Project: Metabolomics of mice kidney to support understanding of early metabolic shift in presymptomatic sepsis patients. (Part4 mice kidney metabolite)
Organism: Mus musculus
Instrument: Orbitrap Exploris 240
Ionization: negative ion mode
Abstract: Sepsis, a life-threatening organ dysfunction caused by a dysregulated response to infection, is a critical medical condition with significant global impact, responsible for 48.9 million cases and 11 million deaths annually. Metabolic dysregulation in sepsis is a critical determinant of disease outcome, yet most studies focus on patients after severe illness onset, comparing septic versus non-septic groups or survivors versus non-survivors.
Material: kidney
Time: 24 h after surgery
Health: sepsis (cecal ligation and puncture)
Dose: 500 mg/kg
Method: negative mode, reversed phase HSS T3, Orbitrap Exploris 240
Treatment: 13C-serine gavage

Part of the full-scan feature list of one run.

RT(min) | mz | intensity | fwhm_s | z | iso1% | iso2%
4.76 | 368.025 | 9.2e4 | 2 | - | - | -
4.76 | 134.988 | 8.1e4 | 34 | - | - | -
4.76 | 359.994 | 5.4e4 | 3 | - | - | -
4.76 | 333.060 | 5.1e4 | 3 | - | - | -
4.76 | 379.006 | 4.9e4 | 2 | - | - | -
4.77 | 292.167 | 2.7e5 | 3 | 1 | 15 | -
4.77 | 126.881 | 2.0e5 | 26 | - | - | -
4.77 | 164.836 | 1.7e5 | 55 | - | - | -
4.77 | 168.836 | 7.8e4 | 25 | - | - | -
4.77 | 316.151 | 5.7e4 | 4 | - | - | -
4.79 | 170.871 | 1.7e5 | 26 | - | - | -
4.79 | 238.858 | 1.1e5 | 19 | - | - | -
4.79 | 189.858 | 8.9e4 | 14 | - | - | -
4.79 | 231.871 | 8.1e4 | 35 | - | - | -
4.79 | 240.855 | 6.1e4 | 12 | - | - | -
4.79 | 153.900 | 5.0e4 | 26 | - | - | -
4.80 | 248.887 | 6.7e4 | 18 | - | - | -
4.81 | 337.044 | 3.2e5 | 3 | - | - | -
4.81 | 301.131 | 1.5e5 | 3 | 1 | 35 | -
4.81 | 231.099 | 5.9e4 | 3 | - | - | -
4.81 | 461.909 | 4.2e4 | 3 | - | - | -
4.82 | 274.141 | 8.4e4 | 4 | - | - | -
4.82 | 338.859 | 6.1e4 | 27 | - | - | -
4.82 | 317.099 | 6.1e4 | 2 | - | - | -
4.82 | 346.162 | 4.1e4 | 4 | - | - | -
4.84 | 219.845 | 2.7e5 | 28 | - | - | -
4.84 | 197.902 | 2.7e5 | 25 | - | - | -
4.84 | 286.188 | 1.6e5 | 4 | - | - | -
4.84 | 209.834 | 1.4e5 | 18 | - | - | -
4.84 | 219.863 | 1.3e5 | 19 | - | - | -
4.84 | 123.902 | 1.2e5 | 16 | - | - | -
4.84 | 255.822 | 1.1e5 | 27 | - | - | -
4.84 | 238.875 | 1.1e5 | 25 | - | - | -
4.84 | 199.899 | 1.0e5 | 25 | - | - | -
4.84 | 228.846 | 8.2e4 | 15 | - | - | -
4.84 | 123.878 | 6.8e4 | 24 | - | - | -
4.84 | 283.856 | 6.6e4 | 14 | - | - | -
4.84 | 189.870 | 6.4e4 | 18 | - | - | -
4.84 | 199.805 | 6.3e4 | 25 | - | - | -
4.84 | 265.890 | 5.5e4 | 10 | - | - | -
4.84 | 230.843 | 5.2e4 | 14 | - | - | -
4.84 | 285.853 | 4.6e4 | 8 | - | - | -
4.84 | 267.848 | 4.5e4 | 27 | - | - | -
4.86 | 221.842 | 1.9e5 | 27 | - | - | -
4.86 | 197.808 | 1.8e5 | 23 | - | - | -
4.86 | 195.811 | 1.4e5 | 25 | - | - | -
4.86 | 187.873 | 1.0e5 | 18 | - | - | -
4.86 | 129.867 | 1.0e5 | 19 | - | - | -
4.86 | 293.885 | 9.3e4 | 10 | - | - | -
4.86 | 213.873 | 8.0e4 | 14 | - | - | -
4.86 | 165.844 | 5.8e4 | 15 | - | - | -
4.86 | 119.908 | 5.7e4 | 7 | - | - | -
4.86 | 242.887 | 5.3e4 | 15 | - | - | -
4.86 | 143.884 | 4.7e4 | 15 | - | - | -
4.86 | 259.816 | 4.6e4 | 24 | - | - | -
4.86 | 169.907 | 4.4e4 | 19 | - | - | -
4.86 | 279.906 | 4.3e4 | 9 | - | - | -
4.87 | 180.900 | 1.9e5 | 26 | - | - | -
4.87 | 309.109 | 7.7e4 | 3 | - | - | -
4.87 | 231.098 | 7.6e4 | 3 | - | - | -
4.89 | 257.819 | 1.1e5 | 28 | - | - | -
4.89 | 277.086 | 7.9e4 | 3 | - | - | -
4.89 | 258.146 | 5.7e4 | 3 | - | - | -
4.89 | 304.151 | 5.0e4 | 3 | - | - | -
4.90 | 376.066 | 7.9e4 | 3 | - | - | -
4.90 | 279.944 | 6.1e4 | 3 | - | - | -
4.90 | 269.915 | 6.1e4 | 3 | - | - | -
4.90 | 145.051 | 5.9e4 | 3 | - | - | -
4.90 | 182.897 | 5.5e4 | 27 | - | - | -
4.90 | 289.973 | 4.6e4 | 3 | - | - | -
4.91 | 315.167 | 5.6e4 | 3 | - | - | -
4.91 | 349.118 | 5.6e4 | 3 | - | - | -
4.92 | 162.042 | 8.4e4 | 3 | - | - | -
4.92 | 357.225 | 5.2e4 | 3 | - | - | -
4.94 | 265.041 | 3.1e5 | 3 | - | - | -
4.94 | 134.865 | 2.8e5 | 27 | - | - | -
4.94 | 343.036 | 2.0e5 | 3 | - | - | -
4.94 | 374.938 | 1.6e5 | 3 | - | - | -
4.94 | 355.926 | 1.6e5 | 3 | - | - | -
4.94 | 119.036 | 1.5e5 | 3 | - | - | -
4.94 | 290.063 | 1.5e5 | 3 | - | - | -
4.94 | 429.948 | 1.2e5 | 3 | - | - | -
4.94 | 315.041 | 1.1e5 | 3 | - | - | -
4.94 | 136.863 | 1.0e5 | 27 | - | - | -
4.94 | 384.967 | 9.3e4 | 3 | - | - | -
4.94 | 369.994 | 9.1e4 | 3 | - | - | -
4.94 | 349.936 | 8.7e4 | 3 | - | - | -
4.94 | 359.965 | 8.4e4 | 3 | - | - | -
4.94 | 439.977 | 7.6e4 | 3 | - | - | -
4.94 | 391.057 | 7.3e4 | 3 | - | - | -
4.94 | 410.915 | 6.8e4 | 2 | - | - | -
4.94 | 421.972 | 6.5e4 | 2 | - | - | -
4.94 | 378.951 | 5.0e4 | 3 | - | - | -
4.94 | 388.979 | 4.4e4 | 3 | - | - | -
4.94 | 412.912 | 4.2e4 | 3 | - | - | -
4.95 | 376.935 | 5.7e4 | 3 | - | - | -
4.95 | 125.036 | 5.3e4 | 4 | - | - | -
4.96 | 251.104 | 1.1e5 | 3 | - | - | -
4.97 | 465.787 | 8.1e4 | 25 | - | - | -
4.97 | 219.077 | 6.4e4 | 3 | - | - | -
4.97 | 91.912 | 5.8e4 | 25 | - | - | -
4.98 | 211.918 | 1.6e5 | 25 | - | - | -
4.98 | 123.902 | 1.1e5 | 8 | - | - | -
4.98 | 167.928 | 9.2e4 | 7 | - | - | -
4.98 | 148.879 | 8.2e4 | 6 | - | - | -
4.98 | 133.907 | 7.1e4 | 6 | - | - | -
4.98 | 201.889 | 6.0e4 | 6 | - | - | -
4.98 | 656.715 | 5.6e4 | 14 | - | - | -
4.98 | 213.915 | 5.2e4 | 21 | - | - | -
4.98 | 453.786 | 5.0e4 | 28 | - | - | -
4.99 | 383.114 | 1.0e5 | 3 | - | - | -
5.00 | 237.088 | 2.9e5 | 3 | - | - | -
5.00 | 415.231 | 6.2e4 | 3 | - | - | -
5.02 | 338.015 | 2.1e5 | 3 | - | - | -
5.02 | 300.041 | 1.2e5 | 3 | - | - | -
5.02 | 290.013 | 1.0e5 | 3 | - | - | -
5.02 | 301.050 | 7.7e4 | 3 | - | - | -
5.02 | 329.983 | 6.3e4 | 3 | - | - | -
5.02 | 414.034 | 6.1e4 | 3 | - | - | -
5.02 | 348.996 | 6.0e4 | 4 | - | - | -
5.02 | 404.005 | 5.3e4 | 3 | - | - | -
5.02 | 496.242 | 4.8e4 | 2 | - | - | -
5.04 | 245.096 | 1.2e5 | 3 | - | - | -
5.04 | 318.167 | 4.5e4 | 4 | - | - | -
5.05 | 393.935 | 2.9e5 | 3 | 1 | 17 | 14
5.05 | 401.967 | 2.4e5 | 4 | 1 | 22 | -
5.05 | 431.063 | 1.5e5 | 3 | - | - | -
5.05 | 348.018 | 9.9e4 | 3 | - | - | -
5.05 | 429.912 | 8.2e4 | 3 | - | - | -
5.05 | 358.047 | 7.9e4 | 3 | - | - | -
5.05 | 414.945 | 5.3e4 | 3 | - | - | -
5.05 | 383.042 | 5.2e4 | 3 | - | - | -
5.05 | 359.055 | 4.9e4 | 3 | - | - | -
5.05 | 512.928 | 4.6e4 | 3 | - | - | -
5.06 | 411.996 | 3.2e5 | 4 | - | - | -
5.06 | 413.003 | 2.6e5 | 3 | 1 | 17 | 21
5.06 | 335.061 | 1.1e5 | 3 | - | - | -
5.06 | 270.083 | 8.2e4 | 3 | - | - | -
5.06 | 589.073 | 7.9e4 | 3 | - | - | -
5.06 | 557.137 | 6.4e4 | 3 | - | - | -
5.06 | 205.035 | 6.1e4 | 3 | - | - | -
5.06 | 366.998 | 6.0e4 | 3 | - | - | -
5.06 | 157.931 | 6.0e4 | 4 | - | - | -
5.06 | 588.065 | 5.7e4 | 3 | - | - | -
5.06 | 203.082 | 4.6e4 | 4 | - | - | -
5.07 | 145.051 | 3.1e5 | 3 | - | - | -
5.07 | 484.936 | 2.7e5 | 3 | 1 | 41 | 43
5.07 | 459.996 | 2.4e5 | 3 | 1 | 21 | -
5.07 | 449.967 | 1.1e5 | 3 | - | - | -
5.07 | 289.973 | 8.8e4 | 3 | - | - | -
5.07 | 504.994 | 7.6e4 | 3 | - | - | -
5.07 | 428.059 | 7.0e4 | 3 | - | - | -
5.07 | 494.965 | 6.8e4 | 3 | - | - | -
5.07 | 279.944 | 6.5e4 | 3 | - | - | -
5.07 | 559.922 | 6.4e4 | 3 | - | - | -
5.07 | 522.911 | 6.0e4 | 3 | - | - | -
5.07 | 520.913 | 5.9e4 | 3 | - | - | -
5.07 | 544.947 | 5.3e4 | 3 | - | - | -
5.07 | 527.984 | 4.5e4 | 3 | - | - | -
5.07 | 501.000 | 4.5e4 | 3 | - | - | -
5.08 | 415.231 | 6.2e4 | 5 | - | - | -
5.08 | 269.916 | 4.5e4 | 3 | - | - | -
5.09 | 272.162 | 1.6e5 | 3 | - | - | -
5.09 | 386.139 | 7.0e4 | 3 | - | - | -
5.09 | 448.268 | 4.3e4 | 3 | - | - | -
5.11 | 267.099 | 2.3e5 | 5 | - | - | -
5.12 | 229.902 | 4.6e4 | 6 | - | - | -
5.12 | 345.178 | 4.1e4 | 3 | - | - | -
5.13 | 311.974 | 1.4e5 | 2 | - | - | -
5.13 | 354.107 | 1.4e5 | 3 | - | - | -
5.13 | 322.003 | 1.2e5 | 2 | - | - | -
5.13 | 330.167 | 1.2e5 | 3 | - | - | -
5.13 | 332.031 | 1.1e5 | 3 | - | - | -
5.13 | 329.183 | 1.0e5 | 3 | - | - | -
5.13 | 381.126 | 9.1e4 | 3 | - | - | -
5.13 | 313.971 | 7.7e4 | 2 | - | - | -
5.13 | 133.907 | 5.8e4 | 8 | - | - | -
5.13 | 356.104 | 5.4e4 | 3 | - | - | -
5.14 | 432.124 | 2.9e5 | 3 | 1 | 17 | -
5.14 | 338.015 | 1.6e5 | 3 | - | - | -
5.14 | 301.049 | 9.8e4 | 3 | - | - | -
5.14 | 318.131 | 9.3e4 | 3 | - | - | -
5.14 | 300.042 | 8.6e4 | 3 | - | - | -
5.14 | 290.013 | 8.2e4 | 3 | - | - | -
5.14 | 428.215 | 7.4e4 | 3 | - | - | -
5.14 | 237.934 | 6.4e4 | 12 | - | - | -
5.14 | 329.984 | 6.0e4 | 2 | - | - | -
5.14 | 414.034 | 4.6e4 | 3 | - | - | -
5.14 | 404.006 | 4.4e4 | 3 | - | - | -
5.15 | 237.088 | 1.3e5 | 3 | - | - | -
5.16 | 278.115 | 2.2e5 | 3 | - | - | -
5.16 | 136.910 | 1.8e5 | 27 | - | - | -
5.16 | 468.941 | 1.4e5 | 3 | - | - | -
5.16 | 294.110 | 1.4e5 | 3 | - | - | -
5.16 | 238.858 | 1.0e5 | 26 | - | - | -
5.16 | 444.001 | 6.2e4 | 3 | - | - | -
5.16 | 316.151 | 4.4e4 | 3 | - | - | -
5.19 | 411.920 | 1.5e5 | 2 | - | - | -
5.19 | 413.917 | 1.5e5 | 2 | - | - | -
5.19 | 387.969 | 1.2e5 | 3 | - | - | -
5.19 | 415.914 | 5.6e4 | 2 | - | - | -
5.20 | 485.284 | 1.5e5 | 3 | - | - | -
5.20 | 343.198 | 6.3e4 | 3 | - | - | -
5.20 | 458.262 | 4.4e4 | 3 | - | - | -
5.21 | 373.173 | 9.0e4 | 3 | - | - | -
5.21 | 257.914 | 8.5e4 | 26 | - | - | -
5.21 | 210.950 | 4.8e4 | 27 | - | - | -
5.22 | 360.071 | 1.2e5 | 3 | - | - | -
5.22 | 357.225 | 5.4e4 | 3 | - | - | -
5.22 | 207.976 | 4.2e4 | 64 | - | - | -
5.23 | 195.811 | 1.1e5 | 25 | - | - | -
5.23 | 199.805 | 6.4e4 | 25 | - | - | -
5.23 | 303.913 | 5.8e4 | 25 | - | - | -
5.24 | 311.974 | 2.1e5 | 2 | - | - | -
5.24 | 322.002 | 1.9e5 | 3 | - | - | -
5.24 | 308.125 | 1.7e5 | 3 | - | - | -
5.24 | 313.971 | 1.3e5 | 3 | - | - | -
5.24 | 199.899 | 7.5e4 | 25 | - | - | -
5.24 | 323.999 | 5.6e4 | 3 | - | - | -
5.24 | 402.113 | 4.2e4 | 3 | - | - | -
5.25 | 332.031 | 2.1e5 | 3 | - | - | -
5.25 | 371.071 | 1.3e5 | 3 | - | - | -
5.25 | 257.078 | 6.5e4 | 3 | - | - | -
5.25 | 287.034 | 6.3e4 | 3 | - | - | -
5.26 | 266.090 | 2.2e5 | 3 | - | - | -
5.26 | 265.851 | 6.7e4 | 25 | - | - | -
5.26 | 275.880 | 5.7e4 | 25 | - | - | -
5.28 | 281.114 | 1.7e5 | 3 | - | - | -
5.28 | 255.822 | 1.1e5 | 25 | - | - | -
5.28 | 197.890 | 6.6e4 | 25 | - | - | -
5.28 | 213.873 | 5.8e4 | 25 | - | - | -
5.29 | 219.845 | 2.7e5 | 25 | - | - | -
5.29 | 197.902 | 2.2e5 | 26 | - | - | -
5.29 | 163.847 | 1.3e5 | 25 | - | - | -
5.29 | 197.808 | 1.3e5 | 25 | - | - | -
5.29 | 219.863 | 1.1e5 | 25 | - | - | -
5.29 | 123.902 | 1.1e5 | 16 | - | - | -
5.29 | 129.867 | 8.6e4 | 25 | - | - | -
5.29 | 148.879 | 7.7e4 | 25 | - | - | -
5.29 | 293.885 | 6.6e4 | 18 | - | - | -
5.29 | 228.846 | 6.2e4 | 16 | - | - | -
5.30 | 223.902 | 7.2e4 | 25 | - | - | -
5.30 | 248.904 | 6.6e4 | 26 | - | - | -
5.30 | 165.844 | 4.5e4 | 25 | - | - | -
5.31 | 251.104 | 3.2e5 | 3 | 1 | 13 | -
5.31 | 321.985 | 2.1e5 | 3 | - | - | -
5.31 | 344.182 | 2.0e5 | 3 | - | - | -
5.31 | 332.013 | 1.3e5 | 2 | - | - | -
5.31 | 252.916 | 4.5e4 | 18 | - | - | -
5.31 | 375.968 | 4.4e4 | 3 | - | - | -
5.31 | 377.965 | 4.1e4 | 4 | - | - | -
5.32 | 352.030 | 1.4e5 | 3 | - | - | -
5.32 | 531.222 | 9.3e4 | 3 | - | - | -
5.32 | 314.057 | 5.9e4 | 3 | - | - | -
5.33 | 342.002 | 2.6e5 | 3 | - | - | -
5.33 | 315.065 | 9.3e4 | 3 | - | - | -
5.33 | 341.012 | 8.3e4 | 3 | - | - | -
5.33 | 346.162 | 6.5e4 | 3 | - | - | -
5.33 | 305.036 | 5.6e4 | 3 | - | - | -
5.33 | 377.979 | 5.6e4 | 3 | - | - | -
5.33 | 343.010 | 5.0e4 | 3 | - | - | -
5.33 | 304.028 | 4.9e4 | 3 | - | - | -
5.33 | 92.920 | 4.8e4 | 26 | - | - | -
5.34 | 397.061 | 1.3e5 | 3 | - | - | -
5.34 | 407.933 | 1.2e5 | 3 | - | - | -
5.34 | 382.993 | 5.2e4 | 2 | - | - | -
5.34 | 387.189 | 4.5e4 | 3 | - | - | -
5.36 | 309.109 | 2.2e5 | 3 | - | - | -
5.36 | 295.094 | 1.3e5 | 3 | - | - | -
5.36 | 344.076 | 7.8e4 | 3 | - | - | -
5.36 | 360.073 | 7.5e4 | 3 | - | - | -
5.36 | 233.012 | 4.9e4 | 3 | - | - | -
5.37 | 292.130 | 1.7e5 | 3 | - | - | -
5.37 | 131.035 | 1.3e5 | 3 | - | - | -
5.37 | 255.900 | 7.5e4 | 3 | - | - | -
5.37 | 257.897 | 4.5e4 | 3 | - | - | -
5.38 | 533.172 | 2.2e5 | 3 | - | - | -
5.38 | 455.155 | 1.8e5 | 3 | 1 | 16 | -
5.38 | 482.174 | 1.0e5 | 3 | - | - | -
5.38 | 419.178 | 5.4e4 | 3 | - | - | -
5.38 | 316.152 | 4.2e4 | 5 | - | - | -
5.39 | 459.930 | 3.1e5 | 3 | 1 | 23 | 51
5.39 | 312.095 | 2.3e5 | 3 | - | - | -
5.39 | 469.959 | 2.1e5 | 3 | - | - | -
5.39 | 380.082 | 1.6e5 | 3 | - | - | -
5.39 | 479.988 | 1.5e5 | 3 | - | - | -
5.39 | 390.954 | 1.4e5 | 3 | - | - | -
5.39 | 172.868 | 1.3e5 | 26 | - | - | -
5.39 | 434.990 | 1.1e5 | 3 | - | - | -
5.39 | 495.907 | 1.1e5 | 3 | - | - | -
5.39 | 400.983 | 9.2e4 | 3 | - | - | -
5.39 | 497.904 | 8.7e4 | 3 | - | - | -
5.39 | 301.131 | 8.3e4 | 3 | - | - | -
5.39 | 302.066 | 7.8e4 | 3 | - | - | -
5.39 | 392.951 | 7.4e4 | 3 | - | - | -
5.39 | 471.955 | 7.1e4 | 3 | - | - | -
5.39 | 411.012 | 6.7e4 | 3 | - | - | -
5.39 | 580.921 | 4.9e4 | 3 | - | - | -
5.39 | 266.089 | 4.8e4 | 3 | - | - | -
5.40 | 292.167 | 3.1e5 | 3 | 1 | 15 | -
5.40 | 258.916 | 6.3e4 | 26 | - | - | -
5.40 | 373.221 | 6.2e4 | 3 | - | - | -
5.40 | 308.864 | 4.4e4 | 26 | - | - | -
5.41 | 397.061 | 1.0e5 | 3 | - | - | -
5.42 | 183.848 | 1.8e5 | 26 | - | - | -
5.42 | 180.973 | 1.6e5 | 27 | - | - | -
5.42 | 240.855 | 7.4e4 | 25 | - | - | -
5.44 | 211.918 | 2.2e5 | 25 | - | - | -
5.44 | 187.861 | 1.5e5 | 27 | - | - | -
5.44 | 389.984 | 1.2e5 | 3 | - | - | -
5.44 | 144.067 | 1.2e5 | 3 | - | - | -
5.44 | 172.830 | 9.3e4 | 27 | - | - | -
5.44 | 400.013 | 8.1e4 | 3 | - | - | -
5.44 | 123.878 | 5.7e4 | 25 | - | - | -
5.44 | 242.852 | 4.5e4 | 25 | - | - | -
5.44 | 141.868 | 4.2e4 | 27 | - | - | -
5.45 | 233.096 | 1.7e5 | 3 | - | - | -
5.45 | 357.961 | 1.1e5 | 3 | - | - | -
5.45 | 359.958 | 7.4e4 | 3 | - | - | -
5.45 | 338.859 | 6.6e4 | 26 | - | - | -
5.45 | 321.985 | 6.5e4 | 3 | - | - | -
5.45 | 153.900 | 6.0e4 | 25 | - | - | -
5.45 | 267.848 | 4.4e4 | 25 | - | - | -
5.45 | 119.908 | 4.4e4 | 27 | - | - | -
5.46 | 221.947 | 3.0e5 | 27 | 1 | 6 | -
5.46 | 229.874 | 2.5e5 | 26 | - | - | -
5.46 | 221.842 | 1.8e5 | 25 | - | - | -
5.46 | 239.903 | 1.5e5 | 27 | - | - | -
5.46 | 209.834 | 1.1e5 | 25 | - | - | -
5.46 | 213.915 | 7.7e4 | 25 | - | - | -
5.46 | 187.873 | 7.3e4 | 25 | - | - | -
5.46 | 243.890 | 5.2e4 | 21 | - | - | -
5.46 | 259.816 | 4.4e4 | 25 | - | - | -
5.47 | 137.899 | 3.1e5 | 26 | - | - | -
5.47 | 126.881 | 2.2e5 | 26 | - | - | -
5.47 | 180.900 | 2.1e5 | 27 | - | - | -
5.47 | 185.845 | 1.2e5 | 26 | - | - | -
5.47 | 257.819 | 1.1e5 | 25 | - | - | -
5.47 | 168.836 | 9.7e4 | 26 | - | - | -
5.47 | 326.830 | 9.2e4 | 25 | - | - | -
5.47 | 279.099 | 8.8e4 | 3 | - | - | -
5.47 | 336.157 | 8.6e4 | 3 | - | - | -
5.47 | 193.877 | 7.4e4 | 27 | - | - | -
5.47 | 182.897 | 7.1e4 | 25 | - | - | -
5.47 | 149.887 | 6.8e4 | 24 | - | - | -
5.47 | 224.895 | 4.8e4 | 18 | - | - | -
5.47 | 279.905 | 4.6e4 | 18 | - | - | -
5.47 | 203.886 | 4.2e4 | 8 | - | - | -
5.47 | 185.884 | 4.1e4 | 25 | - | - | -
5.48 | 336.859 | 2.1e5 | 27 | - | - | -
5.48 | 170.871 | 1.8e5 | 27 | - | - | -
5.48 | 161.850 | 1.4e5 | 25 | - | - | -
5.48 | 170.833 | 1.3e5 | 27 | - | - | -
5.48 | 167.928 | 1.3e5 | 26 | - | - | -
5.48 | 123.902 | 1.1e5 | 10 | - | - | -
5.48 | 231.871 | 9.8e4 | 25 | - | - | -
5.48 | 238.875 | 9.8e4 | 25 | - | - | -
5.48 | 248.887 | 7.8e4 | 26 | - | - | -
5.48 | 133.907 | 7.1e4 | 18 | - | - | -
5.48 | 201.889 | 6.9e4 | 21 | - | - | -
5.48 | 320.886 | 6.4e4 | 25 | - | - | -
5.48 | 230.843 | 5.3e4 | 7 | - | - | -
5.48 | 233.861 | 5.1e4 | 20 | - | - | -
5.48 | 210.885 | 4.5e4 | 25 | - | - | -
5.48 | 234.924 | 4.3e4 | 25 | - | - | -
5.48 | 163.929 | 4.3e4 | 26 | - | - | -
5.48 | 328.828 | 4.2e4 | 25 | - | - | -
5.48 | 656.715 | 4.1e4 | 9 | - | - | -
5.49 | 177.957 | 1.5e5 | 27 | - | - | -
5.49 | 91.912 | 5.5e4 | 25 | - | - | -
5.49 | 207.919 | 4.4e4 | 25 | - | - | -
5.50 | 296.987 | 1.9e5 | 4 | - | - | -
5.50 | 385.032 | 1.7e5 | 2 | - | - | -
5.50 | 332.964 | 9.3e4 | 3 | - | - | -
5.50 | 334.961 | 9.1e4 | 3 | - | - | -
5.50 | 338.113 | 8.1e4 | 3 | - | - | -
5.50 | 112.040 | 6.6e4 | 3 | - | - | -
5.52 | 352.100 | 3.0e5 | 3 | - | - | -
5.52 | 286.177 | 2.0e5 | 3 | - | - | -
5.52 | 255.044 | 1.5e5 | 3 | - | - | -
5.52 | 363.050 | 1.3e5 | 4 | - | - | -
5.52 | 263.026 | 1.3e5 | 3 | - | - | -
5.52 | 298.984 | 1.1e5 | 4 | - | - | -
5.52 | 559.164 | 8.4e4 | 3 | - | - | -
5.52 | 302.136 | 7.8e4 | 3 | - | - | -
5.52 | 480.144 | 7.6e4 | 3 | - | - | -
5.52 | 429.977 | 7.4e4 | 3 | - | - | -
5.52 | 330.022 | 6.9e4 | 3 | - | - | -
5.52 | 360.177 | 5.8e4 | 3 | - | - | -
5.52 | 766.039 | 5.8e4 | 3 | - | - | -
5.52 | 290.057 | 4.3e4 | 3 | - | - | -
5.52 | 309.983 | 4.3e4 | 3 | - | - | -
5.53 | 513.163 | 2.7e5 | 3 | - | - | -
5.53 | 162.982 | 2.6e5 | 8 | - | - | -
5.53 | 442.173 | 2.4e5 | 3 | 1 | 41 | -
5.53 | 154.089 | 2.3e5 | 3 | - | - | -
5.53 | 607.269 | 2.1e5 | 3 | - | - | -
5.53 | 447.177 | 2.1e5 | 3 | - | - | -
5.53 | 685.285 | 1.7e5 | 3 | 1 | 37 | -
5.53 | 503.101 | 1.7e5 | 3 | 1 | 49 | -
